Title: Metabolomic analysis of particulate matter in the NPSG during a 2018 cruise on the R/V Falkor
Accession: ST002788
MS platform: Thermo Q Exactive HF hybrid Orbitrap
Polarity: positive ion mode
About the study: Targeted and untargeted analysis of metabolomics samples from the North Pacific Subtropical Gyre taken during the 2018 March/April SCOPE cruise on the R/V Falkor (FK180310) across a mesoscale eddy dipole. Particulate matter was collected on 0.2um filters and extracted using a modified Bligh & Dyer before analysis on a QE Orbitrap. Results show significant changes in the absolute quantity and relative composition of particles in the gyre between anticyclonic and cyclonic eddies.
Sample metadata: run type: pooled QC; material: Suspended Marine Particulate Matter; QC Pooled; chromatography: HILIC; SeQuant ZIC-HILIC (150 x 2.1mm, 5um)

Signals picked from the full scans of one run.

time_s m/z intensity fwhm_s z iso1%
1045 126.103 5.9e5 5 - -
1045 97.077 5.9e5 4 - -
1045 101.071 4.1e5 4 - -
1045 103.087 4.0e5 4 - -
1045 98.072 4.0e5 4 - -
1052 97.065 5.3e5 154 - -
1052 114.092 4.0e5 674 - -
1057 214.090 5.9e5 292 - -
1069 124.044 1.1e6 381 - -
1069 142.052 7.0e5 373 - -
1071 128.954 1.5e6 4 - -
1071 87.092 1.2e6 4 - -
1071 120.973 6.2e5 4 - -
1071 62.983 6.0e5 4 - -
1071 186.944 4.0e5 6 - -
1089 128.954 7.0e6 4 - -
1089 87.092 3.6e6 4 - -
1089 62.983 1.8e6 4 - -
1089 120.973 1.7e6 4 - -
1089 186.944 1.4e6 4 - -
1089 103.087 9.2e5 4 - -
1089 126.103 9.2e5 5 - -
1089 101.071 8.5e5 4 - -
1089 102.067 8.3e5 5 - -
1089 89.072 7.7e5 4 - -
1089 111.092 7.2e5 4 - -
1089 115.087 7.2e5 4 - -
1089 73.077 7.0e5 5 - -
1089 97.077 6.0e5 4 - -
1089 98.072 5.9e5 4 - -
1089 131.082 5.3e5 5 - -
1089 75.056 5.2e5 4 - -
1089 113.071 5.2e5 4 - -
1089 140.082 5.0e5 4 - -
1089 112.087 4.9e5 6 - -
1089 85.077 4.6e5 4 - -
1089 99.056 4.5e5 4 - -
1089 124.004 4.3e5 4 - -
1097 155.982 5.4e5 349 - -
1099 125.038 3.9e6 381 - -
1109 82.014 1.2e6 377 - -
1112 128.954 9.3e6 4 - -
1112 118.087 2.2e6 630 - -
1112 87.092 1.9e6 4 - -
1112 186.944 1.8e6 4 - -
1112 120.973 1.0e6 4 - -
1112 111.092 8.8e5 4 - -
1112 62.983 7.4e5 4 - -
1112 97.077 7.3e5 4 - -
1112 115.087 5.6e5 4 - -
1112 98.072 5.2e5 4 - -
1112 103.087 5.2e5 4 - -
1112 101.071 5.1e5 4 - -
1112 113.071 4.7e5 4 - -
1112 112.087 4.1e5 4 - -
1112 140.082 4.0e5 4 - -
1127 97.992 3.1e6 374 - -
1127 166.046 9.5e5 386 - -
1147 151.035 9.1e5 362 - -
1148 143.049 8.0e5 371 1 5
1151 141.051 5.3e6 378 - -
1175 100.025 1.3e6 326 - -
1190 122.007 4.2e6 29 1 2
1190 137.984 8.2e5 30 - -
1190 96.958 5.3e5 12 - -
1193 123.007 5.1e5 31 - -
1193 219.990 4.2e5 22 1 26
1193 122.970 5.7e5 8 - -
1193 96.958 5.6e5 24 - -
1193 244.935 4.3e5 21 1 28
1196 120.973 4.3e6 30 - -
1196 122.970 6.4e5 22 - -
1197 284.927 5.2e5 20 - -
1198 161.999 6.7e5 37 1 15
1199 162.929 1.1e6 39 - -
1199 163.033 8.5e5 28 - -
1199 121.973 5.5e5 31 - -
1199 136.950 5.1e5 38 - -
1200 186.944 9.2e6 54 1 13
1200 203.956 7.8e5 33 - -
1201 202.922 2.3e6 45 - -
1202 292.908 6.5e6 69 - -
1202 226.937 5.8e6 68 1 13
1204 252.916 1.5e6 51 - -
1205 60.045 1.7e6 274 - -
1206 62.061 1.9e6 8 - -
1206 268.894 1.6e6 59 - -
1209 228.934 8.8e5 52 - -
1209 292.876 4.2e5 33 - -
1213 294.906 9.0e5 66 - -
1213 359.881 6.7e5 71 - -
1214 118.087 1.4e6 7 - -
1214 122.097 1.4e6 13 - -
1215 83.061 1.3e6 6 - -
1215 399.874 4.1e5 63 - -
1216 358.880 4.2e6 71 - -
1216 62.061 1.9e6 12 - -
1216 293.909 1.0e6 61 - -
1216 308.886 9.7e5 63 - -
1216 332.901 8.4e5 71 1 17
